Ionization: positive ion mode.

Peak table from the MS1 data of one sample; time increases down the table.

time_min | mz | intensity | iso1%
0.08 | 231.907 | 7.5e3 | -
0.10 | 279.089 | 8.0e3 | -
0.13 | 218.148 | 2.1e4 | -
0.13 | 231.904 | 7.5e3 | -
0.14 | 236.995 | 6.9e3 | -
0.14 | 218.974 | 6.2e3 | -
0.14 | 126.990 | 5.9e3 | -
0.16 | 232.924 | 6.1e3 | -
0.18 | 272.933 | 7.6e3 | -
0.20 | 215.092 | 8.9e3 | -
0.21 | 279.089 | 8.1e3 | -
0.22 | 241.979 | 5.9e3 | -
0.25 | 126.992 | 6.2e3 | -
0.25 | 218.974 | 6.0e3 | -
0.26 | 232.927 | 6.0e3 | -
0.26 | 215.092 | 8.3e3 | -
0.27 | 265.143 | 4.4e4 | -
0.27 | 295.117 | 2.1e4 | 14
0.27 | 279.092 | 7.7e3 | -
0.27 | 293.120 | 6.4e3 | -
0.27 | 204.223 | 2.8e4 | 6
0.27 | 267.143 | 1.7e4 | -
0.28 | 126.988 | 6.2e3 | -
0.29 | 112.109 | 5.0e4 | 6
0.29 | 146.162 | 4.1e4 | 9
0.30 | 305.147 | 2.0e4 | 12
0.30 | 259.140 | 1.4e4 | -
0.30 | 126.995 | 1.4e4 | -
0.30 | 260.007 | 1.3e4 | -
0.30 | 168.022 | 1.1e4 | -
0.30 | 168.563 | 1.1e4 | -
0.30 | 239.032 | 6.6e3 | -
0.31 | 112.005 | 5.6e4 | -
0.31 | 111.007 | 5.2e4 | -
0.31 | 151.033 | 4.3e4 | 18
0.31 | 82.012 | 3.9e4 | -
0.31 | 123.037 | 3.9e4 | -
0.31 | 225.988 | 3.8e4 | -
0.31 | 239.966 | 3.3e4 | -
0.31 | 198.938 | 2.9e4 | -
0.31 | 245.231 | 2.5e4 | -
0.31 | 139.985 | 2.2e4 | -
0.31 | 257.975 | 1.3e4 | -
0.31 | 323.090 | 1.3e4 | 33
0.31 | 216.950 | 1.1e4 | -
0.31 | 300.075 | 1.1e4 | -
0.31 | 199.610 | 1.0e4 | -
0.31 | 159.561 | 9.4e3 | -
0.31 | 98.958 | 9.2e3 | -
0.31 | 73.529 | 9.1e3 | -
0.31 | 200.971 | 8.4e3 | -
0.31 | 169.043 | 7.7e3 | -
0.31 | 178.120 | 6.7e3 | 15
0.31 | 282.064 | 6.3e3 | -
0.31 | 244.165 | 6.0e3 | -
0.31 | 125.033 | 5.9e3 | -
0.31 | 95.057 | 1.7e4 | -
0.31 | 109.073 | 1.7e4 | -
0.31 | 126.100 | 1.3e4 | -
0.31 | 204.131 | 9.6e3 | -
0.32 | 84.078 | 4.2e4 | -
0.32 | 188.174 | 1.2e4 | -
0.32 | 420.968 | 3.3e4 | -
0.32 | 505.098 | 2.3e4 | -
0.32 | 489.121 | 2.1e4 | -
0.32 | 169.093 | 2.1e4 | -
0.32 | 337.006 | 1.7e4 | -
0.32 | 390.021 | 6.3e3 | -
0.33 | 578.938 | 4.8e4 | -
0.33 | 562.965 | 4.5e4 | -
0.33 | 320.868 | 4.3e4 | -
0.33 | 304.893 | 3.8e4 | -
0.33 | 443.125 | 3.5e4 | -
0.33 | 494.978 | 3.1e4 | -
0.33 | 459.101 | 2.8e4 | -
0.33 | 327.050 | 2.8e4 | -
0.33 | 291.011 | 2.4e4 | -
0.33 | 336.842 | 2.1e4 | -
0.33 | 546.992 | 2.0e4 | -
0.33 | 200.038 | 1.9e4 | -
0.33 | 360.998 | 1.6e4 | -
0.33 | 189.158 | 1.5e4 | -
0.33 | 209.046 | 1.4e4 | -
0.33 | 426.989 | 1.3e4 | -
0.33 | 456.844 | 1.3e4 | -
0.33 | 646.925 | 1.2e4 | -
0.33 | 630.952 | 1.1e4 | -
0.33 | 322.865 | 1.0e4 | -
0.33 | 436.943 | 1.0e4 | -
0.33 | 178.056 | 8.9e3 | -
0.33 | 472.819 | 7.8e3 | -
0.33 | 698.941 | 6.5e3 | -
0.33 | 193.032 | 5.8e3 | -
0.33 | 374.973 | 5.4e4 | -
0.33 | 426.824 | 5.4e4 | -
0.33 | 290.846 | 4.6e4 | -
0.33 | 219.080 | 4.0e4 | -
0.33 | 562.799 | 3.8e4 | -
0.33 | 546.825 | 3.7e4 | -
0.33 | 510.784 | 3.5e4 | -
0.33 | 630.788 | 3.2e4 | -
0.33 | 342.858 | 3.1e4 | -
0.33 | 496.810 | 2.4e4 | -
0.33 | 378.901 | 2.3e4 | -
0.33 | 124.919 | 2.3e4 | -
0.33 | 326.885 | 1.9e4 | -
0.33 | 260.895 | 1.8e4 | -
0.33 | 412.847 | 1.8e4 | -
0.33 | 682.803 | 1.7e4 | -
0.33 | 578.773 | 1.7e4 | -
0.33 | 782.738 | 1.4e4 | -
0.33 | 106.947 | 1.2e4 | -
0.33 | 292.844 | 1.1e4 | -
0.33 | 376.973 | 1.0e4 | -
0.33 | 179.087 | 8.6e3 | -
0.33 | 606.946 | 8.6e3 | -
0.33 | 351.988 | 8.4e3 | -
0.33 | 514.877 | 6.3e3 | -
0.34 | 151.950 | 3.3e4 | -
0.34 | 387.005 | 2.4e4 | -
0.34 | 402.978 | 1.5e4 | -
0.34 | 197.098 | 1.1e4 | -
0.34 | 233.984 | 7.4e3 | -
0.34 | 196.875 | 2.6e4 | -
0.34 | 213.072 | 2.6e4 | -
0.34 | 212.850 | 2.2e4 | -
0.34 | 203.927 | 1.2e4 | -
0.35 | 162.953 | 1.5e4 | -
0.35 | 180.901 | 1.4e4 | -
0.35 | 157.105 | 7.7e3 | -
0.35 | 217.937 | 7.0e3 | -
0.35 | 156.074 | 5.4e4 | -
0.35 | 158.089 | 4.6e4 | -
0.35 | 110.069 | 4.5e4 | -
0.35 | 332.956 | 3.0e4 | -
0.35 | 348.932 | 2.7e4 | -
0.35 | 169.983 | 2.6e4 | -
0.35 | 185.957 | 2.4e4 | -
0.35 | 137.068 | 2.3e4 | -
0.35 | 369.025 | 2.2e4 | -
0.35 | 353.052 | 1.6e4 | -
0.35 | 189.131 | 1.5e4 | -
0.35 | 399.143 | 1.4e4 | 28
0.35 | 290.144 | 1.3e4 | -
0.35 | 305.917 | 7.8e3 | -
0.35 | 374.095 | 7.4e3 | -
0.35 | 384.998 | 7.1e3 | -
0.35 | 331.067 | 6.9e3 | -
0.35 | 304.999 | 6.3e3 | -
0.35 | 151.044 | 6.0e3 | -
0.36 | 124.996 | 1.7e4 | -
0.36 | 320.972 | 1.1e4 | -
0.36 | 467.969 | 9.3e3 | -
0.36 | 304.158 | 9.2e3 | -
0.36 | 414.001 | 8.2e3 | -
0.36 | 159.074 | 5.4e4 | -
0.36 | 489.117 | 4.3e4 | 14
0.36 | 283.017 | 3.7e4 | -
0.36 | 84.042 | 3.5e4 | -
0.36 | 298.992 | 2.3e4 | -
0.36 | 126.019 | 2.2e4 | -
0.36 | 511.096 | 2.2e4 | 22
0.36 | 102.052 | 1.3e4 | -
0.36 | 241.029 | 1.0e4 | -
0.37 | 381.080 | 5.3e4 | 13
0.37 | 219.047 | 3.7e4 | -
0.37 | 284.078 | 9.1e3 | -
0.37 | 324.045 | 8.7e3 | -
0.37 | 340.017 | 7.6e3 | -
0.37 | 262.100 | 5.9e3 | -
0.37 | 114.063 | 2.1e4 | -
0.37 | 129.063 | 1.6e4 | -
0.37 | 112.998 | 1.5e4 | -
0.37 | 730.243 | 7.9e3 | 31
0.37 | 746.213 | 6.0e3 | -
0.38 | 527.159 | 6.4e4 | -
0.38 | 543.134 | 5.0e4 | 18
0.38 | 332.095 | 2.7e4 | -
0.38 | 348.068 | 2.4e4 | 9
0.38 | 274.090 | 2.2e4 | -
0.38 | 244.078 | 1.6e4 | -
0.38 | 171.147 | 1.4e4 | -
0.38 | 132.342 | 1.4e4 | -
0.38 | 292.103 | 1.4e4 | -
0.38 | 487.036 | 1.2e4 | -
0.38 | 138.052 | 9.2e3 | -
0.38 | 427.306 | 7.6e3 | -
0.38 | 568.186 | 7.3e3 | 23
0.38 | 584.160 | 6.9e3 | -
0.38 | 102.089 | 3.7e4 | -
0.38 | 298.051 | 2.5e4 | -
0.38 | 264.118 | 2.3e4 | -
0.38 | 370.067 | 8.8e3 | -
0.38 | 308.091 | 8.3e3 | -
0.38 | 329.191 | 6.1e3 | 36
0.39 | 689.213 | 3.5e4 | -
0.39 | 705.190 | 3.1e4 | 25
0.39 | 230.094 | 2.5e4 | -
0.39 | 345.214 | 1.6e4 | -
0.39 | 371.055 | 1.3e4 | -
0.39 | 317.191 | 1.2e4 | -
0.39 | 374.219 | 1.1e4 | -
0.39 | 369.248 | 8.1e3 | -
0.39 | 276.120 | 6.5e3 | -
0.39 | 867.244 | 6.5e3 | -
0.40 | 247.041 | 5.5e4 | -
0.40 | 361.184 | 3.1e4 | 16
0.40 | 188.125 | 2.5e4 | -
0.40 | 112.048 | 2.4e4 | -
0.40 | 136.059 | 2.1e4 | -
0.40 | 517.260 | 2.0e4 | -
0.40 | 461.271 | 1.6e4 | -
0.40 | 263.015 | 1.5e4 | -
0.40 | 228.975 | 1.4e4 | -
0.40 | 324.054 | 1.3e4 | -
0.40 | 363.187 | 1.3e4 | -
0.40 | 194.046 | 1.2e4 | -
0.40 | 360.223 | 1.1e4 | -
0.40 | 362.013 | 1.1e4 | -
0.40 | 343.207 | 1.1e4 | -
0.40 | 314.082 | 1.1e4 | -
0.40 | 187.105 | 9.3e3 | -
0.40 | 88.018 | 8.9e3 | -
0.40 | 125.069 | 8.8e3 | -
0.40 | 152.054 | 8.7e3 | -
0.40 | 851.265 | 8.7e3 | -
0.40 | 231.095 | 8.5e3 | -
0.40 | 375.218 | 7.4e3 | -
0.40 | 542.366 | 6.9e3 | -
0.40 | 330.059 | 6.8e3 | -
0.40 | 546.302 | 6.0e3 | -
0.40 | 234.905 | 6.0e3 | -
0.40 | 277.100 | 2.4e4 | -
0.40 | 327.066 | 1.7e4 | -
0.40 | 238.036 | 8.5e3 | -
0.40 | 172.130 | 8.1e3 | -
0.40 | 275.933 | 8.0e3 | -
0.40 | 282.119 | 7.1e3 | -
0.41 | 192.157 | 1.4e4 | -
0.41 | 147.110 | 6.0e3 | -
0.42 | 145.047 | 8.0e3 | -
0.42 | 204.993 | 9.5e3 | -
0.43 | 136.929 | 3.3e4 | -
0.43 | 193.928 | 1.1e4 | -
0.43 | 161.977 | 1.1e4 | 20
0.44 | 265.020 | 1.3e4 | -
0.45 | 195.965 | 1.7e4 | -
0.46 | 646.040 | 6.1e3 | 21
0.47 | 113.031 | 1.3e4 | -
0.47 | 270.949 | 1.3e4 | -
0.47 | 218.980 | 1.6e4 | -
0.47 | 172.973 | 9.3e3 | -
0.47 | 169.033 | 7.4e3 | -
0.47 | 142.973 | 5.9e3 | -
0.49 | 113.960 | 2.5e4 | 6
0.51 | 128.949 | 2.2e4 | -
0.51 | 156.039 | 9.1e3 | -
0.51 | 143.994 | 1.5e4 | -
0.51 | 277.103 | 1.4e4 | -
0.52 | 110.007 | 2.6e4 | -
0.52 | 160.132 | 1.9e4 | -
0.52 | 136.060 | 1.6e4 | -
0.52 | 152.054 | 1.3e4 | -
0.52 | 316.053 | 4.0e4 | -
0.52 | 141.000 | 2.7e4 | -
0.52 | 77.037 | 2.2e4 | -
0.52 | 97.988 | 1.9e4 | -
0.52 | 194.152 | 1.6e4 | -
0.52 | 280.092 | 1.0e4 | -
0.53 | 202.038 | 1.7e4 | -
0.53 | 247.041 | 1.2e4 | -
0.53 | 116.071 | 6.2e3 | -
0.54 | 196.988 | 2.9e4 | -
0.54 | 186.113 | 1.7e4 | 15
0.54 | 192.010 | 1.4e4 | -
0.54 | 189.124 | 1.2e4 | -
0.54 | 515.147 | 9.7e3 | -
0.54 | 150.981 | 8.7e3 | -
0.54 | 259.134 | 8.5e3 | -
0.54 | 484.115 | 7.9e3 | -
0.54 | 112.051 | 4.3e4 | -
0.54 | 361.182 | 2.9e4 | -
0.54 | 327.067 | 2.5e4 | 13
0.54 | 371.114 | 1.3e4 | -
0.54 | 139.050 | 1.3e4 | -
0.54 | 368.991 | 1.0e4 | -
0.54 | 228.081 | 8.5e3 | -
0.54 | 346.039 | 7.8e3 | -
0.54 | 172.133 | 7.0e3 | -
0.54 | 96.009 | 6.0e3 | -
0.55 | 124.040 | 2.8e4 | -
0.55 | 262.130 | 1.8e4 | 13
0.55 | 324.060 | 1.7e4 | -
0.55 | 192.159 | 1.6e4 | -
0.55 | 201.008 | 5.5e4 | 5
0.55 | 110.012 | 5.4e4 | -
0.55 | 113.964 | 4.2e4 | -
0.55 | 226.961 | 4.0e4 | -
0.55 | 237.030 | 3.8e4 | -
0.55 | 170.013 | 3.1e4 | -
0.55 | 128.986 | 3.0e4 | -
0.55 | 119.019 | 2.4e4 | -
0.55 | 236.073 | 2.2e4 | -
0.55 | 309.049 | 2.0e4 | 9
0.55 | 98.984 | 1.5e4 | -
0.55 | 173.013 | 1.2e4 | -
0.55 | 155.032 | 9.1e3 | 11
0.55 | 244.971 | 7.0e3 | -
0.55 | 146.997 | 6.4e3 | -
0.55 | 596.168 | 5.8e3 | -
0.56 | 152.003 | 4.6e4 | 6
0.56 | 110.976 | 4.0e4 | -
0.56 | 136.024 | 2.6e4 | -
0.56 | 297.014 | 1.8e4 | -
0.56 | 188.023 | 1.3e4 | -
0.56 | 252.991 | 1.1e4 | -
0.56 | 154.035 | 9.8e3 | -
0.56 | 316.992 | 9.5e3 | -
0.56 | 315.024 | 6.7e3 | -
0.56 | 260.043 | 6.4e3 | -
0.56 | 267.983 | 5.8e3 | -
0.56 | 134.118 | 3.9e4 | -
0.56 | 145.050 | 1.1e4 | -
0.56 | 204.383 | 1.1e4 | -
0.56 | 393.001 | 7.4e3 | -
0.56 | 191.981 | 6.4e3 | -
0.57 | 346.997 | 2.0e4 | -
0.57 | 183.007 | 7.1e3 | 18
0.57 | 174.003 | 6.8e3 | -
0.57 | 96.045 | 1.1e4 | -
0.57 | 302.971 | 9.2e3 | -
0.57 | 337.054 | 6.7e3 | -
0.58 | 135.029 | 8.4e3 | -
0.58 | 87.026 | 6.3e3 | -
0.59 | 265.026 | 4.0e4 | -
0.59 | 324.044 | 1.9e4 | 16
0.59 | 308.090 | 1.8e4 | -
0.59 | 300.009 | 6.9e3 | -
0.60 | 193.003 | 2.8e4 | -
0.60 | 120.020 | 1.3e4 | -
0.60 | 156.021 | 1.3e4 | 18
0.60 | 401.062 | 7.3e3 | -
0.60 | 206.020 | 6.3e3 | -
0.60 | 110.035 | 5.1e4 | -
0.60 | 272.967 | 3.0e4 | -
0.60 | 205.021 | 3.0e4 | -
0.60 | 357.036 | 2.9e4 | 22
0.60 | 374.027 | 2.3e4 | -
0.60 | 409.004 | 2.3e4 | -
0.60 | 311.031 | 2.3e4 | 12
0.60 | 237.989 | 2.2e4 | -
0.60 | 247.141 | 1.7e4 | -
0.60 | 138.668 | 1.5e4 | -
0.60 | 295.063 | 1.4e4 | -
0.60 | 108.514 | 1.2e4 | -
0.60 | 117.519 | 1.1e4 | -
0.60 | 94.040 | 8.1e3 | -
0.60 | 88.001 | 7.7e3 | -
0.60 | 239.006 | 6.6e3 | -
0.60 | 292.000 | 6.4e3 | -
0.60 | 341.059 | 6.2e3 | -
0.61 | 239.009 | 6.6e3 | -
0.61 | 499.027 | 6.7e3 | -
0.61 | 139.988 | 6.5e3 | -
0.63 | 166.073 | 6.8e3 | -
0.63 | 258.946 | 6.6e3 | -
0.63 | 347.023 | 6.0e3 | -
0.64 | 229.152 | 1.4e4 | 13
0.64 | 404.014 | 6.9e3 | -
0.64 | 128.951 | 2.6e4 | -
0.64 | 236.073 | 2.0e4 | -
0.65 | 218.980 | 6.5e3 | -
0.65 | 110.008 | 2.9e4 | -
0.66 | 282.119 | 5.9e4 | 12
0.66 | 150.077 | 2.0e4 | -
0.67 | 405.208 | 1.8e4 | 16
0.68 | 236.992 | 6.3e4 | -
0.68 | 172.014 | 1.0e4 | 18
0.68 | 221.014 | 8.8e3 | -
0.68 | 158.154 | 8.4e3 | -
0.68 | 278.024 | 7.9e3 | -
0.68 | 250.093 | 7.7e3 | -
0.68 | 135.030 | 5.9e3 | -
0.68 | 236.995 | 6.1e4 | -
0.68 | 130.050 | 4.6e4 | -
0.68 | 110.035 | 3.8e4 | -
0.68 | 320.031 | 1.4e4 | -
0.68 | 269.529 | 1.3e4 | 26
0.68 | 288.962 | 1.1e4 | -
0.68 | 343.021 | 1.1e4 | 16
0.68 | 167.996 | 8.3e3 | -
0.68 | 278.020 | 8.3e3 | -
0.68 | 209.024 | 7.5e3 | -
0.68 | 84.044 | 7.5e3 | -
0.68 | 229.976 | 7.4e3 | -
0.68 | 181.019 | 7.2e3 | 20
0.68 | 125.517 | 7.2e3 | -
0.68 | 366.036 | 7.1e3 | 26
0.68 | 290.134 | 6.7e3 | -
0.68 | 258.035 | 6.4e3 | -
